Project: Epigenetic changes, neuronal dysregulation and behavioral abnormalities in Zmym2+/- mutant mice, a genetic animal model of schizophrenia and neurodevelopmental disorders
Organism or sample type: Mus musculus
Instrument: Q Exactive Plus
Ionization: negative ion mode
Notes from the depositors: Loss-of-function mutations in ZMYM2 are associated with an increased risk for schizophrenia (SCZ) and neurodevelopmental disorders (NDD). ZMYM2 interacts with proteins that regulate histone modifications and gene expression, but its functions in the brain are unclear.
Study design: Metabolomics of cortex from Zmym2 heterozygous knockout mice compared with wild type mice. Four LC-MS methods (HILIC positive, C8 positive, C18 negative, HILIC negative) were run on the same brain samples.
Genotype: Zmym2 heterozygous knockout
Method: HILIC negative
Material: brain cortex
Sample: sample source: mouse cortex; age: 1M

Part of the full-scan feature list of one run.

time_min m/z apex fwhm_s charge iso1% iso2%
5.11 301.066 5.3e6 6 1 10 -
5.11 88.040 5.6e7 3 1 3 -
5.11 71.014 2.4e6 4 - - -
5.12 132.030 1.4e8 3 1 4 1
5.12 115.004 1.7e7 6 1 4 1
5.13 114.020 5.7e6 6 - - -
5.14 287.050 4.2e6 5 1 10 -
5.14 88.040 4.4e7 1 - - -
5.18 154.948 3.0e6 2 - - -
5.18 145.098 1.7e6 2 - - -
5.21 141.017 3.8e6 39 - - -
5.27 145.098 4.1e6 9 1 7 -
5.27 98.972 1.8e6 3 - - -
5.35 98.972 2.7e6 5 - - -
5.37 98.972 2.9e6 1 - - -
5.40 98.972 3.0e6 3 - - -
5.55 98.972 1.8e6 3 - - -
5.65 154.948 5.6e6 31 - - -
5.86 154.948 6.3e6 11 - - -
5.94 154.948 6.6e6 3 - - -
6.03 154.948 6.5e6 3 - - -
6.06 168.043 5.4e6 13 - - -
6.08 154.948 6.6e6 3 - - -
6.25 154.948 7.5e6 21 - - -
6.39 88.040 1.7e6 1 - - -
6.42 78.959 2.4e6 2 - - -
6.43 88.040 6.7e6 2 - - -
6.47 88.040 1.6e7 2 - - -
6.47 78.959 5.9e6 1 - - -
6.48 188.057 3.5e6 6 1 9 -
6.49 131.054 2.3e6 2 - - -
6.49 176.045 1.8e6 3 - - -
6.49 78.959 7.9e6 1 - - -
6.50 140.012 7.4e6 7 - - -
6.51 78.959 7.7e6 2 - - -
6.52 88.040 3.3e7 4 - - -
6.52 71.014 2.1e6 2 - - -
6.52 132.030 1.8e6 2 - - -
6.53 176.045 2.4e6 2 - - -
6.54 156.030 1.4e7 4 - - -
6.55 88.040 4.1e7 1 - - -
6.55 132.030 2.6e6 2 - - -
6.55 71.014 2.3e6 1 - - -
6.56 176.045 2.8e6 2 - - -
6.56 88.040 4.9e7 3 - - -
6.57 156.030 1.7e7 2 - - -
6.57 112.041 7.3e6 6 - - -
6.58 174.041 3.8e8 8 1 7 1
6.58 130.051 9.8e7 8 1 5 1
6.58 114.020 3.1e7 8 1 4 1
6.58 115.004 2.3e7 8 - - -
6.58 156.030 1.9e7 2 1 7 1
6.58 71.014 3.0e6 2 - - -
6.58 96.993 2.3e6 8 1 6 -
6.58 173.818 1.8e6 8 1 8 -
6.59 112.041 8.4e6 3 1 6 -
6.59 132.030 2.9e6 4 - - -
6.59 88.040 5.4e7 3 1 3 -
6.59 387.046 1.6e6 4 1 15 7
6.59 176.045 3.2e6 2 1 9 -
6.62 147.030 2.7e6 1 - - -
6.62 133.014 5.0e6 1 - - -
6.62 78.959 2.1e6 1 - - -
6.63 131.055 2.4e6 1 - - -
6.65 147.030 7.9e6 3 1 5 1
6.65 129.020 6.8e6 4 1 5 1
6.67 133.014 3.2e7 2 - - -
6.67 73.030 1.9e6 1 - - -
6.67 156.991 1.8e6 3 - - -
6.68 133.014 4.1e7 1 - - -
6.68 73.030 2.1e6 4 1 5 -
6.69 117.019 3.7e6 4 - - -
6.69 71.014 2.9e6 6 - - -
6.70 115.004 2.8e7 2 - - -
6.70 89.024 3.8e6 2 - - -
6.71 71.014 4.8e6 2 - - -
6.72 135.030 3.5e6 5 - - -
6.72 116.007 1.7e6 3 - - -
6.73 133.014 8.4e7 3 - - -
6.74 71.014 5.6e6 1 - - -
6.74 135.030 3.0e6 3 1 5 1
6.74 72.993 2.3e6 3 - - -
6.75 89.024 5.6e6 3 - - -
6.76 115.004 5.7e7 4 - - -
6.77 133.014 1.0e8 4 1 4 1
6.78 115.004 5.8e7 3 1 4 1
6.78 71.014 6.6e6 4 1 3 -
6.78 89.024 6.3e6 5 - - -
6.78 72.993 2.6e6 3 1 3 -
6.80 71.014 4.6e6 2 - - -
6.90 156.991 3.4e6 14 - - -
6.98 156.991 3.6e6 5 - - -
7.02 156.991 3.8e6 4 1 5 -
7.08 156.991 3.7e6 2 - - -
7.11 96.970 1.9e6 2 - - -
7.12 156.991 3.8e6 2 - - -
7.13 156.991 3.8e6 8 - - -
7.16 96.970 2.1e6 7 - - -
7.17 78.959 4.6e6 2 - - -
7.20 96.960 3.0e6 2 - - -
7.21 78.959 6.0e6 2 - - -
7.22 96.960 3.0e6 2 - - -
7.22 78.959 7.3e6 4 - - -
7.22 110.985 3.0e6 6 - - -
7.25 259.023 4.0e6 12 1 7 2
7.30 78.959 2.1e6 2 - - -
7.32 156.991 3.7e6 5 - - -
7.34 156.991 3.6e6 4 - - -
7.40 154.948 6.6e6 48 - - -
7.44 154.948 6.9e6 5 - - -
7.48 156.991 3.1e6 1 - - -
7.48 121.030 2.6e6 7 1 7 1
7.50 156.991 3.2e6 5 - - -
7.58 156.991 2.7e6 1 - - -
7.68 156.991 2.4e6 3 - - -
7.73 156.991 2.4e6 2 - - -
7.76 156.991 2.4e6 4 - - -
7.79 154.948 8.3e6 19 1 0 -
7.83 78.959 3.1e6 2 - - -
7.83 96.970 2.4e6 2 - - -
7.86 78.959 5.3e6 1 - - -
7.86 78.959 6.1e6 1 - - -
7.86 96.970 4.6e6 2 - - -
7.87 78.959 9.1e6 1 - - -
7.90 78.959 1.3e7 1 - - -
7.91 78.959 1.7e7 1 - - -
7.92 96.970 1.5e7 2 - - -
7.95 78.959 2.7e7 1 - - -
7.96 96.970 3.0e7 3 - - -
7.97 88.988 1.8e6 6 - - -
7.99 96.970 3.1e7 1 1 0 -
8.00 174.947 9.5e6 11 - - -
8.00 176.936 6.6e6 6 - - -
8.00 194.947 3.0e6 7 - - -
8.00 168.991 2.1e6 5 1 4 -
8.01 78.959 3.9e7 1 - - -
8.01 96.970 3.5e7 5 1 0 -
8.03 78.959 3.5e7 3 - - -
8.03 234.914 4.5e6 9 - - -
8.04 261.073 1.7e6 6 1 11 -
8.04 88.988 1.7e6 2 1 3 -
8.10 78.959 1.9e7 2 - - -
8.15 303.084 9.5e6 9 1 13 2
8.15 285.073 1.9e7 7 1 12 2
8.15 128.035 2.6e6 5 1 6 1
8.20 154.948 8.1e6 3 - - -
8.22 78.959 7.3e6 3 - - -
8.22 154.948 8.5e6 1 1 0 -
8.26 78.959 5.7e6 1 - - -
8.26 78.959 5.2e6 1 - - -
8.27 154.948 9.2e6 3 - - -
8.27 78.959 6.2e6 3 - - -
8.29 78.959 4.9e6 1 - - -
8.33 78.959 4.0e6 2 - - -
8.34 154.948 9.5e6 3 - - -
8.36 154.948 9.7e6 2 - - -
8.39 154.948 1.1e7 3 - - -
8.43 96.970 1.8e6 2 - - -
8.44 78.959 2.6e6 2 - - -
8.46 154.948 1.1e7 3 - - -
8.46 78.959 2.5e6 1 - - -
8.52 154.948 1.1e7 3 - - -
8.54 78.959 1.7e6 2 - - -
8.58 154.948 1.1e7 1 1 0 -
8.64 78.959 1.6e6 2 - - -
8.68 87.009 2.2e6 2 - - -
8.69 129.020 2.1e6 1 - - -
8.70 87.009 4.2e6 1 - - -
8.73 85.030 3.2e6 3 - - -
8.74 87.009 7.4e6 3 - - -
8.74 192.023 5.0e6 6 - - -
8.74 173.009 3.4e6 7 1 6 -
8.78 191.020 7.4e7 6 - - -
8.78 111.009 3.8e7 6 1 6 -
8.78 87.009 8.1e6 2 1 3 -
8.78 129.020 4.9e6 6 - - -
8.82 154.948 1.3e7 15 - - -
8.90 154.948 1.3e7 6 - - -
8.91 85.030 1.8e6 2 - - -
8.93 85.030 2.3e6 1 - - -
8.93 129.020 2.1e6 2 - - -
8.95 129.020 2.1e6 2 1 6 -
8.98 196.976 4.0e6 5 1 4 5
9.01 154.948 1.4e7 4 - - -
9.15 94.981 1.7e6 3 - - -
9.18 154.948 1.4e7 4 1 0 -
9.22 154.948 1.4e7 2 1 0 -
9.32 154.948 1.5e7 4 1 0 6
9.36 154.948 1.6e7 4 - - -
9.42 154.948 1.5e7 4 - - -
9.51 154.948 1.6e7 6 - - -
9.64 154.948 1.6e7 2 - - -
9.68 154.948 1.7e7 5 - - -
9.74 94.981 1.7e6 3 - - -
9.78 154.948 1.7e7 3 1 0 -
9.78 338.990 2.5e6 6 - - -
9.78 302.052 2.1e6 5 1 12 2
9.78 240.052 1.8e6 5 1 9 1
9.78 155.947 1.7e6 6 - - -
9.81 154.948 1.6e7 2 - - -
9.84 154.948 1.7e7 3 - - -
9.85 155.947 1.7e6 2 - - -
9.90 94.981 1.7e6 2 - - -
9.92 154.948 1.8e7 3 - - -
9.92 155.947 1.7e6 3 - - -
9.95 155.947 1.8e6 2 - - -
10.00 154.948 1.8e7 1 - - -
10.00 155.947 1.9e6 4 - - -
10.06 154.948 1.7e7 3 - - -
10.08 154.948 1.7e7 1 - - -
10.10 155.947 1.7e6 1 - - -
10.18 154.948 1.9e7 6 - - -
10.18 155.947 1.9e6 6 - - -
10.21 154.948 1.9e7 3 - - -
10.23 94.981 1.6e6 4 - - -
10.25 154.948 1.8e7 2 - - -
10.30 154.948 1.9e7 2 - - -
10.33 154.948 1.9e7 5 - - -
10.33 155.947 1.9e6 3 - - -
10.35 155.947 2.0e6 1 - - -
10.39 155.947 1.9e6 8 - - -
10.46 154.948 1.8e7 1 - - -
10.48 154.948 1.8e7 1 - - -
10.50 154.948 1.8e7 2 1 0 -
10.53 154.948 1.9e7 1 1 0 -
10.53 155.947 1.9e6 3 - - -
10.55 154.948 1.9e7 5 - - -
10.59 155.947 1.9e6 4 - - -
10.62 154.948 1.8e7 1 - - -
10.65 154.948 1.8e7 1 - - -
10.65 155.947 1.9e6 1 - - -
10.69 154.948 2.1e7 2 1 0 -
10.69 94.981 1.6e6 4 - - -
10.72 154.948 2.1e7 2 1 0 -
10.72 155.947 2.1e6 4 - - -
10.74 154.948 2.0e7 1 - - -
10.74 155.947 2.0e6 1 - - -
10.76 154.948 2.0e7 2 - - -
10.78 155.947 2.0e6 5 - - -
10.79 94.981 1.7e6 1 - - -
10.79 76.970 1.7e6 2 - - -
10.80 154.948 1.9e7 5 1 0 -
10.85 155.947 1.9e6 1 - - -
10.88 154.948 2.2e7 4 1 0 -
10.88 155.947 2.2e6 3 - - -
10.92 155.947 2.1e6 5 - - -
10.98 154.948 2.0e7 3 - - -
11.01 154.948 2.1e7 2 - - -
11.02 155.947 2.2e6 5 - - -
11.05 154.948 2.1e7 3 1 0 -
11.09 154.948 2.2e7 5 1 0 6
11.09 155.947 2.1e6 5 - - -
11.12 76.970 1.6e6 3 - - -
11.19 154.948 2.1e7 2 - - -
11.19 155.947 2.1e6 2 - - -
11.22 154.948 2.1e7 4 1 0 -
11.22 155.947 2.2e6 3 - - -
11.26 155.947 2.1e6 2 - - -
11.29 154.948 2.2e7 3 1 0 6
11.29 155.947 2.1e6 4 - - -
11.43 154.948 2.1e7 2 1 0 -
11.53 154.948 2.1e7 2 - - -
11.55 155.947 2.1e6 2 - - -
11.57 154.948 2.3e7 1 - - -
11.57 155.947 2.3e6 6 - - -
11.64 154.948 2.0e7 3 - - -
11.68 154.948 2.1e7 1 - - -
11.68 155.947 2.1e6 10 - - -
11.70 154.948 2.0e7 3 1 0 -
11.76 154.948 1.9e7 2 - - -
11.82 154.948 2.0e7 3 - - -
11.86 154.948 2.2e7 1 1 0 7
11.89 154.948 2.2e7 2 - - -
11.89 155.947 2.2e6 4 - - -
11.91 154.948 2.1e7 2 1 0 -
11.91 155.947 2.2e6 4 - - -
11.93 154.948 2.0e7 4 1 0 -
11.98 155.947 2.1e6 1 - - -
12.01 154.948 2.0e7 2 1 0 -
12.03 154.948 1.8e7 1 - - -
12.05 155.947 2.1e6 4 - - -
12.12 155.947 1.9e6 1 - - -
12.14 154.948 2.1e7 2 - - -
12.14 94.981 1.7e6 2 - - -
12.16 154.948 2.3e7 1 - - -
12.16 155.947 2.3e6 5 - - -
12.17 154.948 2.2e7 2 - - -
12.22 155.947 2.1e6 1 - - -
12.26 154.948 2.1e7 2 1 0 -
12.39 154.948 2.2e7 6 1 0 6
12.39 155.947 2.2e6 5 - - -
12.41 154.948 2.0e7 1 - - -
12.44 155.947 2.2e6 2 - - -
12.46 154.948 2.2e7 2 1 0 7
12.46 155.947 2.3e6 4 - - -
12.53 154.948 2.0e7 2 - - -
12.55 155.947 2.1e6 6 - - -
12.56 154.948 2.1e7 2 - - -
12.60 154.948 2.1e7 2 - - -
12.64 154.948 2.1e7 2 1 0 -
12.69 155.947 2.2e6 3 - - -
12.72 154.948 2.1e7 2 - - -
12.81 154.948 2.1e7 3 - - -
12.87 154.948 2.1e7 3 - - -
12.91 155.947 2.2e6 5 - - -
12.91 233.925 2.0e6 245 - - -
12.92 154.948 2.2e7 2 - - -
12.92 292.892 8.5e6 206 - - -
12.93 155.947 2.2e6 3 - - -
12.98 154.948 2.2e7 5 - - -
13.08 154.948 2.2e7 3 - - -
13.10 154.948 2.2e7 1 1 0 -
13.12 155.947 2.4e6 8 - - -
13.19 154.948 2.2e7 3 - - -
13.21 154.948 2.3e7 2 - - -
13.21 155.947 2.4e6 4 - - -
13.31 154.948 2.2e7 3 1 0 -
13.31 155.947 2.3e6 3 - - -
13.33 370.870 2.6e6 185 1 26 -
13.37 154.948 2.3e7 2 - - -
13.37 293.891 1.7e6 201 - - -
13.38 155.947 2.3e6 2 - - -
13.43 154.948 2.1e7 2 - - -
13.49 155.947 2.2e6 7 - - -
13.49 154.948 2.2e7 4 - - -
13.54 154.948 2.2e7 2 - - -
13.54 232.925 1.3e7 256 - - -
13.54 155.947 2.3e6 3 - - -
13.58 154.948 2.2e7 2 - - -
13.61 154.948 2.1e7 2 - - -
13.66 154.948 2.2e7 4 - - -
13.70 154.948 2.2e7 2 - - -
13.75 155.947 2.4e6 5 - - -
13.79 94.981 1.7e6 4 - - -
13.81 94.981 1.7e6 2 - - -
13.81 76.970 1.7e6 2 - - -
13.82 154.948 2.5e7 7 - - -
13.84 76.970 1.9e6 1 - - -
13.84 154.948 2.6e7 1 1 0 7
13.86 154.948 2.6e7 2 - - -
13.86 94.981 2.2e6 4 - - -
13.86 155.947 2.7e6 4 1 12 -
13.89 76.970 2.2e6 4 - - -
13.89 156.944 1.8e6 5 - - -
13.90 154.948 2.8e7 2 - - -
13.90 155.947 2.9e6 3 - - -
13.91 172.958 3.6e7 313 - - -
13.91 173.958 3.6e6 315 1 15 4
13.91 174.955 2.4e6 310 - - -
13.93 76.970 2.5e6 2 - - -
13.93 94.981 2.5e6 1 - - -
13.94 154.948 2.6e7 3 1 0 7
13.94 155.947 2.8e6 3 - - -
13.96 76.970 2.5e6 2 - - -
13.96 94.981 2.5e6 2 - - -
13.99 154.948 2.6e7 2 - - -
13.99 156.944 1.7e6 18 - - -
13.99 94.981 2.3e6 3 - - -
14.00 155.947 2.5e6 1 - - -
14.00 76.970 2.5e6 3 - - -
14.02 155.947 2.4e6 2 - - -
14.04 154.948 2.4e7 2 - - -
14.07 154.948 2.3e7 2 - - -
14.09 76.970 2.2e6 2 - - -
14.10 155.947 2.3e6 2 - - -
14.14 154.948 2.3e7 1 - - -
14.14 155.947 2.3e6 1 - - -
14.16 94.981 2.9e6 5 - - -
14.18 76.970 3.0e6 3 - - -
14.19 154.948 2.3e7 3 1 0 -
14.19 155.947 2.4e6 8 - - -
14.20 76.970 3.4e6 1 - - -
14.20 94.981 3.0e6 4 - - -
14.23 154.948 2.3e7 2 - - -
14.26 94.981 2.9e6 1 - - -
14.26 76.970 3.6e6 2 - - -
14.27 154.948 2.3e7 4 1 0 7
14.28 76.970 3.3e6 2 - - -
14.28 94.981 3.0e6 3 - - -
14.32 154.948 2.3e7 3 - - -
14.32 155.947 2.4e6 4 - - -
14.32 94.981 2.9e6 1 - - -
14.33 76.970 3.3e6 4 - - -
14.35 94.981 2.6e6 2 - - -
14.38 94.981 2.8e6 1 - - -
14.38 154.948 2.4e7 2 - - -
14.38 155.947 2.5e6 2 - - -
14.38 255.233 2.4e6 11 1 18 2
14.39 122.976 1.8e6 4 - - -
14.40 155.947 2.2e6 3 - - -
14.42 76.970 3.8e6 5 - - -
14.42 94.981 3.1e6 4 - - -
14.46 122.976 1.8e6 2 - - -
14.47 76.970 3.7e6 4 - - -
14.47 94.981 2.9e6 2 - - -
14.48 283.265 1.8e6 9 - - -
14.49 94.981 2.9e6 2 - - -
14.49 154.948 2.2e7 4 - - -
14.50 76.970 3.9e6 5 - - -
14.51 122.976 1.8e6 2 - - -
